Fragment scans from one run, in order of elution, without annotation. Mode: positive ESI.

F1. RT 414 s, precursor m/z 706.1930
<productMz>210.0348 267.0111 268.0094 283.0545 342.0197 343.0089 344.0152 355.0648 356.0670 357.0619 358.0604 358.0805 359.0632 377.3172 433.0682 433.0880 448.1279 706.1894</productMz>
<h>41 29 23 31 59 25 31 36 52 64 81 36 33 27 25 23 23 999</h>

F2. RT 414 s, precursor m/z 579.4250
<productMz>268.2940 281.0474 281.1855 327.9619 341.0178 341.3226 355.0701 400.9940 401.9869 474.9878 475.0297 476.9989 489.0466 491.0495 521.1966 527.3561 564.5192 565.0751</productMz>
<h>365 999 582 700 834 952 623 430 388 527 764 963 365 505 834 402 520 376</h>

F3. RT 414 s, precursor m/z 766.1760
<productMz>269.0059 282.0518 283.0508 343.0228 355.0705 356.0700 357.0665 358.0550 358.0737 359.0667 360.0659 373.1086 432.0835 473.1031 498.3779 502.4073 503.4132 764.6415</productMz>
<h>147 104 164 189 167 136 416 123 298 251 203 136 108 106 117 235 136 999</h>

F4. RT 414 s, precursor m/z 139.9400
<productMz>94.1224 98.9665 99.9582 115.0536 125.0192 128.0614</productMz>
<h>193 226 408 580 301 999</h>

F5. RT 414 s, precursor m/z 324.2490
<productMz>174.8633 202.8552 215.8915 216.8883 217.8872 243.8832 248.9913 266.9964 268.0020 268.9811 270.9621 281.0487 282.0518 283.0499 284.0455 284.0625 285.0160 285.1049</productMz>
<h>73 78 177 53 119 213 49 288 162 456 90 141 999 969 182 51 92 95</h>

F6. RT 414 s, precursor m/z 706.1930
<productMz>267.9867 268.9994 281.0450 282.0490 283.0514 284.0526 341.0152 342.0182 343.0116 344.0197 355.0664 356.0732 357.0688 358.0634 359.0636 432.0824 433.0839 706.1918</productMz>
<h>116 162 251 127 294 197 189 139 294 230 339 261 869 544 203 125 137 999</h>

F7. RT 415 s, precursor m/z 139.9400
<productMz>98.9648 115.0485 127.0552</productMz>
<h>437 336 999</h>

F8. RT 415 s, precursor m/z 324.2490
<productMz>202.8554 215.8898 243.8840 245.8775 266.0204 267.0004 267.9892 268.0032 268.9795 281.0521 282.0518 283.0502 284.0484 285.0503 300.0627 307.2630</productMz>
<h>29 64 86 40 36 283 27 84 241 136 999 834 155 37 22 23</h>

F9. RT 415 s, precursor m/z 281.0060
<productMz>85.0634 185.1263 195.0054 198.1309 201.0432 201.0597 202.0501 225.0260 239.1768 241.8930 241.9068 242.1947 248.9871 253.0807 265.0199 266.1644 266.9930 267.9899</productMz>
<h>73 70 66 87 147 116 999 69 353 125 138 105 79 67 106 92 132 92</h>

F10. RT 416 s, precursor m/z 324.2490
<productMz>215.8894 216.8890 243.8749 243.8873 252.9478 265.0224 266.9920 267.0057 267.9977 268.9802 269.9766 281.0506 282.0514 283.0490 284.0501 285.0489</productMz>
<h>65 25 54 68 31 31 131 199 54 223 30 91 999 808 134 47</h>

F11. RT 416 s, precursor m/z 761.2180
<productMz>184.0728 207.0317 223.0635 266.9990 268.0000 281.0520 282.0516 283.0494 341.0181 342.0177 343.0146 355.0705 356.0710 357.0694 371.1017 429.0884 430.0903 431.0892</productMz>
<h>59 121 151 235 64 350 92 74 264 75 60 999 429 242 95 168 76 56</h>

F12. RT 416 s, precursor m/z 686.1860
<productMz>207.0325 208.0305 223.0634 224.0647 266.9981 281.0510 282.0517 283.0486 341.0178 342.0205 343.0155 355.0696 356.0691 357.0678 371.0991 373.0973 429.0830 430.0861</productMz>
<h>215 42 175 57 192 488 157 55 151 47 42 999 340 154 69 35 130 104</h>

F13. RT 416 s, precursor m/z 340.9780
<productMz>119.0820 212.0636 217.8841 225.1235 259.1314 260.0859 267.9933 281.0381 282.0419 283.0413 291.2109 292.2056 301.0691 301.0845 301.1353 302.1359 309.2113 324.2336</productMz>
<h>219 185 127 236 131 134 117 215 148 151 117 204 819 999 128 524 151 158</h>

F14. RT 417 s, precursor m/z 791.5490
<productMz>207.0286 281.0550 341.0052 341.0222 355.0679 355.0862 356.0692 357.0620 511.2856 535.2864 536.2936 537.2856 615.4748 615.4992</productMz>
<h>86 293 112 134 387 96 83 233 307 999 129 110 83 208</h>

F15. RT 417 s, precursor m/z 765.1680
<productMz>209.0302 267.0030 269.0007 281.0517 282.0561 283.0490 285.0477 344.0096 345.0136 355.0719 356.0699 357.0692 358.0676 359.0669 433.0859 502.3960 502.4151 765.1594</productMz>
<h>68 57 59 64 66 148 60 70 60 154 181 364 159 179 69 80 98 999</h>

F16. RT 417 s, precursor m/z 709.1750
<productMz>171.1215 260.1535 276.2695 285.0464 356.0667 357.0591 377.3552 409.3250 442.3701 607.3853 608.3803 621.4893 679.4811 679.5049 680.5082 707.1683 707.4922 709.1696</productMz>
<h>17 17 32 21 34 30 17 19 18 32 21 25 238 85 25 54 71 999</h>

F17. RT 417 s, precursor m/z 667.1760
<productMz>221.0879 249.1584 282.2784 300.2865 341.0188 353.2687 354.2831 355.0719 356.0693 391.2660 409.2795 632.6445 648.6130 648.6418 650.6245 651.6025 665.4766 665.5325</productMz>
<h>77 124 313 308 57 67 60 62 87 48 59 86 71 68 54 86 68 999</h>

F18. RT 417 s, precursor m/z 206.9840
<productMz>83.0589 115.9665 124.0884 124.9608 137.0084 148.0916 153.0675 155.0904 165.1132 167.0729 167.0886 179.0833 181.0940 181.1033 182.1021 194.1130 195.1148 205.0935</productMz>
<h>344 280 999 314 102 130 125 242 263 136 139 169 244 528 114 339 102 112</h>

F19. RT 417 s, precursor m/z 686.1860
<productMz>207.0313 223.0662 224.0635 225.0408 266.9970 268.0001 281.0524 282.0509 283.0468 341.0193 342.0188 355.0702 356.0701 357.0674 358.0735 371.1009 372.1076 429.0881</productMz>
<h>187 147 38 46 196 52 436 134 36 115 47 999 291 176 38 87 36 153</h>

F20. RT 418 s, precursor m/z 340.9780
<productMz>196.0367 199.1319 229.1633 281.0428 281.2307 283.0403 285.1850 291.2055 298.2838 301.0746 301.2096 302.0650 302.1425 309.2148 309.2257 323.2363 324.2388 325.9983</productMz>
<h>60 77 87 52 80 82 54 120 73 999 59 170 102 92 180 55 55 58</h>

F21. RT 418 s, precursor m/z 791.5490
<productMz>237.0783 238.0830 281.0445 281.0591 341.0190 355.0688 357.0641 511.2936 512.2960 535.2887 536.2908 615.4953 749.5724 752.4683</productMz>
<h>356 184 124 126 270 320 134 306 118 999 273 471 126 150</h>

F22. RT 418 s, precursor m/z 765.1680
<productMz>209.0271 223.0584 266.9973 268.9955 281.0448 282.0545 283.0479 341.0280 355.0678 356.0625 357.0706 358.0656 359.0672 432.0938 502.4075 725.5296 763.5977 765.1569</productMz>
<h>82 56 59 41 36 44 38 37 140 86 337 117 122 42 118 54 39 999</h>

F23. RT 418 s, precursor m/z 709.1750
<productMz>81.0360 172.9903 341.0146 342.3067 377.3246 454.3595 456.1786 471.3901 498.2849 625.4423 645.5895 670.4540 679.4942 680.4611 680.4885 707.1559 707.4982 709.1738</productMz>
<h>83 85 154 98 135 70 139 92 85 133 86 89 999 90 150 86 208 420</h>

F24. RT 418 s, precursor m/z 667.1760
<productMz>264.2698 282.2725 282.2888 291.1626 300.2907 301.2852 353.2649 386.2690 410.2958 493.3951 648.6343 649.6451 650.6367 650.6581 651.6258 651.6539 665.4820 665.5314</productMz>
<h>97 124 327 86 151 76 253 178 90 87 65 68 163 229 83 143 100 999</h>

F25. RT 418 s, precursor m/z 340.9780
<productMz>145.0994 178.1654 205.0768 225.1585 229.1561 249.1629 251.0901 281.0463 283.0722 291.2055 293.2198 296.2138 299.0483 301.0723 302.0773 302.1412 303.0990 309.2103</productMz>
<h>99 110 135 67 73 136 64 78 90 136 90 99 62 999 192 125 71 151</h>

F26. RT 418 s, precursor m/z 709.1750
<productMz>201.1553 218.1648 259.2494 262.2462 369.3247 377.3171 489.0502 555.7245 597.4403 607.3967 645.5520 663.4409 679.4921 680.4823 691.6576 699.6520 707.4606 707.4984</productMz>
<h>104 88 74 129 79 196 122 78 102 139 79 84 999 181 115 140 157 489</h>

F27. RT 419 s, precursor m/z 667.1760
<productMz>207.0314 272.1357 281.0440 282.2793 291.1245 300.2887 301.2913 318.3018 353.2676 354.2716 355.0629 386.2677 633.5126 637.4231 648.6213 650.6442 651.6676 665.5325</productMz>
<h>47 51 29 169 32 119 61 31 128 135 73 44 36 27 40 148 31 999</h>

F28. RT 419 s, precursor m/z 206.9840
<productMz>97.9512 107.0596 124.0863 124.9593 124.9678 126.9583 165.1098 166.0795 170.1048 179.0849 180.0886 181.1023 183.1192 191.0829 193.1028 194.1091 194.1199 195.1162</productMz>
<h>326 252 497 312 644 312 706 268 189 941 232 999 310 187 227 358 205 237</h>

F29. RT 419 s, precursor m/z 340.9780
<productMz>97.0676 119.0474 121.1041 199.1195 211.1048 225.0854 228.1033 251.9690 263.1717 282.9910 283.0559 284.0434 300.2394 301.0617 301.0774 302.0823 302.1332 303.0859</productMz>
<h>108 84 181 95 81 153 115 106 94 172 144 306 122 427 999 215 331 70</h>

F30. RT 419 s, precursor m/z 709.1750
<productMz>165.0849 170.1061 293.1869 307.2799 355.0696 377.3235 534.9587 551.3297 607.3904 647.5459 669.3566 679.5013 680.4788 680.5096 693.5126 707.5294 707.5576 709.1691</productMz>
<h>93 122 102 205 155 259 100 118 291 118 185 999 209 125 99 98 246 448</h>

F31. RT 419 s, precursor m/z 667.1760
<productMz>265.2647 282.2676 282.2821 300.2859 301.2974 308.2903 314.2817 329.2002 341.0149 353.2703 354.2742 356.0670 386.2704 409.3005 504.1189 648.6309 650.6467 665.5331</productMz>
<h>42 41 71 265 100 43 40 38 63 96 52 46 93 54 57 106 148 999</h>

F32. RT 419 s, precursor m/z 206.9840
<productMz>81.0723 83.0575 98.9619 117.9587 123.0902 124.0863 126.9592 148.0842 166.1073 167.0861 168.0943 179.0837 180.1018 181.1003 191.0655 191.0861 192.0928 194.1123</productMz>
<h>486 436 382 339 447 505 392 999 584 559 389 621 330 602 307 769 305 505</h>

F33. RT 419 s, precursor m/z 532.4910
<productMz>95.0895 123.1167 133.1016 256.2634 257.2717 259.2383 276.2686 277.2526 277.2741 278.2589 278.2817 294.2788 295.2807 352.3206 514.5017 515.5073</productMz>
<h>22 33 23 199 31 40 999 38 131 21 22 90 43 54 44 27</h>

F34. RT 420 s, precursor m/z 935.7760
<productMz>603.5293 637.4785 639.4989 640.4968 653.4649 654.4692 655.4913 656.4879 657.4950</productMz>
<h>369 761 710 431 972 669 999 668 345</h>

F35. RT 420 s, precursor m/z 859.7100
<productMz>579.4389 580.4399 581.4470 582.4542</productMz>
<h>999 395 113 31</h>

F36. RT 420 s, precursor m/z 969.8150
<productMz>351.2470 352.2596 353.2549 395.2543 640.4926 641.5173 673.5480 687.5261 688.5229 911.7595 967.7239 967.7573</productMz>
<h>383 245 258 282 254 291 537 669 999 413 439 292</h>

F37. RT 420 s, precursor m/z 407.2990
<productMz>111.0794 137.0999 171.0793 189.1183 213.1306 251.1783 267.1760 281.1837 282.1954 283.2060 284.1959 291.2188 375.3077 376.2975 378.3128 378.3274 389.2821 391.2887</productMz>
<h>82 160 163 156 173 125 137 189 999 388 106 213 122 131 85 87 89 160</h>

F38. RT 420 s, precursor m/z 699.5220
<productMz>266.9918 281.0517 284.1206 341.0189 355.0667 356.0688 357.0740 429.0866 639.4949 640.4990 641.5013</productMz>
<h>24 80 20 41 140 34 24 24 999 432 94</h>

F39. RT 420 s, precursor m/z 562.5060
<productMz>79.0555 149.0446 259.2416 262.2560 263.2576 276.2715 282.2780 286.2677 286.2847 287.2708 290.2877 291.2849 294.2780 400.9883 441.7986 475.0087 544.5135 545.5228</productMz>
<h>123 102 366 442 105 999 95 151 159 104 123 110 98 139 150 132 210 155</h>

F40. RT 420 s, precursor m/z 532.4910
<productMz>145.0699 147.1145 256.2587 256.2713 257.2642 259.2443 276.2691 277.2723 294.2808 352.3272 514.5015 515.5009</productMz>
<h>22 23 66 78 22 90 999 196 101 70 62 39</h>

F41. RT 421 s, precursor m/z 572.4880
<productMz>117.0704 134.0858 165.1732 173.0995 219.1489 221.2300 233.0859 276.2151 311.2737 317.2235 317.2522 318.2561 319.1752 399.2080 417.0355 437.2318 533.3767 554.4905</productMz>
<h>999 453 424 433 641 650 933 416 585 603 726 471 415 820 433 792 943 678</h>

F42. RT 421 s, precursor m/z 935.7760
<productMz>173.0772 319.2141 339.2366 635.3442 639.4982 640.4664 640.5400 653.4536 653.4859 654.4897 655.4932 933.8211</productMz>
<h>207 234 252 218 754 291 206 211 446 493 999 247</h>

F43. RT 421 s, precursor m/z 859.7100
<productMz>579.4395 580.4407 581.4461 582.4398 582.4744</productMz>
<h>999 444 138 25 26</h>

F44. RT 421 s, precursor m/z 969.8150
<productMz>293.1951 341.0175 353.2657 355.0724 615.5086 625.1902 627.1556 639.4784 641.4902 673.5266 674.5386 687.5164 689.4974 825.5981 967.7480</productMz>
<h>267 293 522 288 361 212 250 237 320 409 315 999 288 255 857</h>

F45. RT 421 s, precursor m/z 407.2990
<productMz>135.1193 156.0991 215.1110 223.1429 224.1503 225.1774 241.1869 264.1867 281.1936 282.1942 283.2034 335.2799 360.0775 375.2828 375.3080 378.3380 380.2726 389.0883</productMz>
<h>250 191 131 116 174 214 472 219 288 999 288 406 129 155 279 135 144 182</h>

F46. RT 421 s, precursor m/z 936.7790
<productMz>244.2106 319.2218 319.2446 337.2266 337.2403 561.2386 603.4918 611.4382 613.4821 639.4937 640.4909 653.4575 653.4849 655.4875 656.4930 657.4915 875.6929</productMz>
<h>171 481 162 483 591 255 196 155 169 644 394 157 341 999 148 441 155</h>

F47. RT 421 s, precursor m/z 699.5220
<productMz>73.0449 223.0566 266.9989 281.0532 284.1249 309.2380 341.0184 355.0711 356.0703 429.0829 429.0966 430.0938 639.4974 640.5016 641.5025 665.6307</productMz>
<h>28 20 30 58 30 24 57 213 96 66 23 29 999 631 94 21</h>

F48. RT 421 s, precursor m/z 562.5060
<productMz>147.0622 209.0315 245.2269 259.2447 262.2523 263.2570 276.2691 277.2717 280.2663 281.0495 285.2372 286.2753 290.2842 441.8105 460.9584 544.5211 545.5131 547.3124</productMz>
<h>98 92 109 245 999 504 800 87 153 106 97 89 161 181 91 175 152 94</h>

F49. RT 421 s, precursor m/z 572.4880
<productMz>67.0524 95.0812 118.1013 133.0847 147.1071 163.0430 223.0731 235.1707 317.2652 318.2536 343.0204 371.2275 400.9834 415.2952 475.0166 483.4056 527.3488 534.9668</productMz>
<h>459 467 500 672 410 418 999 516 344 393 459 344 360 450 598 418 369 917</h>

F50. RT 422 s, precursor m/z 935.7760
<productMz>257.1991 337.2329 337.2486 467.3755 498.3821 575.4868 628.3806 639.4989 653.4838 654.4827 655.4688 655.4948 656.5035 804.6169 875.6787 876.0059 933.6942</productMz>
<h>244 691 567 247 226 441 282 551 287 444 294 999 429 185 203 276 233</h>

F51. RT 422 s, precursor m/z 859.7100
<productMz>301.2140 579.4382 580.4439 581.4496 582.4492 858.1846</productMz>
<h>20 999 368 111 25 34</h>

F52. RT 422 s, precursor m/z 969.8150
<productMz>353.2654 415.0395 549.0242 639.5020 671.5226 673.5287 673.5562 687.5146 688.5090 909.7128 911.7343 967.7636</productMz>
<h>328 387 318 695 324 873 339 999 504 606 397 480</h>

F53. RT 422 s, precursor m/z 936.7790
<productMz>295.1896 322.2043 337.2380 337.2830 455.2255 468.3661 637.4842 638.4728 639.4302 639.4856 643.4748 653.4736 654.4749 655.4822 657.5507 684.9921 713.1093 877.6608</productMz>
<h>190 271 998 204 190 377 195 218 173 536 369 757 619 999 185 173 291 173</h>

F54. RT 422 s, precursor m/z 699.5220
<productMz>190.0791 207.0289 223.0687 267.0016 281.0656 293.1964 341.0265 342.0277 355.0707 356.0555 356.0763 371.0930 429.0864 639.4367 639.4941 640.5035 641.5018 683.4704</productMz>
<h>25 46 23 33 24 21 27 23 253 25 101 41 27 24 999 513 60 28</h>

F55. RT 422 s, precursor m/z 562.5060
<productMz>133.0108 147.0685 221.0803 262.2530 263.2457 263.2722 276.2672 280.2667 285.2433 290.2856 337.1699 341.0157 400.9905 441.8082 442.8100 460.9453 474.9908 525.3093</productMz>
<h>478 687 464 971 900 548 731 717 521 323 289 527 341 999 335 564 538 392</h>

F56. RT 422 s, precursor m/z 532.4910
<productMz>121.1017 161.1366 205.0729 256.2565 257.2689 259.2351 266.9877 276.2699 277.2667 277.2805 294.2787 352.3198 408.3912 475.0149 476.0050 497.3677 514.5013 515.5012</productMz>
<h>55 45 109 199 62 43 52 999 65 194 126 95 51 54 59 49 65 41</h>

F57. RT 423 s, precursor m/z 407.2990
<productMz>159.1245 168.9944 174.1380 175.1195 176.0827 182.1526 249.1516 249.1749 282.1996 284.2119 286.1471 323.2714 325.2104 366.2521 375.3055 390.2894 391.2992 392.2990</productMz>
<h>850 690 724 655 563 747 655 747 999 896 701 862 575 919 896 690 866 931</h>

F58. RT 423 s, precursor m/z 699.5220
<productMz>223.0615 267.0024 281.0504 282.0559 341.0031 341.0182 355.0619 355.0839 356.0714 357.0683 377.3185 429.0870 430.0852 639.4977 640.4983 641.5098 682.6287 684.5250</productMz>
<h>63 46 175 49 50 88 148 144 46 54 71 102 38 999 366 49 35 90</h>

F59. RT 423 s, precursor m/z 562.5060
<productMz>73.0422 147.0677 149.0422 221.0880 262.2542 263.2539 276.2675 280.2686 281.0577 285.1042 286.2317 290.2922 341.0175 344.0341 475.0009 475.0282 477.0022 545.5208</productMz>
<h>93 150 152 141 999 109 147 170 158 143 161 155 132 97 240 100 126 190</h>

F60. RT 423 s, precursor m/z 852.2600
<productMz>207.0318 223.0640 224.0635 266.9980 267.9963 281.0519 282.0510 283.0501 341.0181 342.0181 343.0146 355.0703 356.0711 357.0663 371.1025 429.0891 430.0897 431.0880</productMz>
<h>200 196 66 129 40 519 126 61 324 111 65 999 337 154 106 348 131 81</h>

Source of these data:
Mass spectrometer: Xevo TQ MS
Study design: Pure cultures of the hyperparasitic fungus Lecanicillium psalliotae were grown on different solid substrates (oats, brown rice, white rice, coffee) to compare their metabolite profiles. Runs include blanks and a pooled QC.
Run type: blank
Project: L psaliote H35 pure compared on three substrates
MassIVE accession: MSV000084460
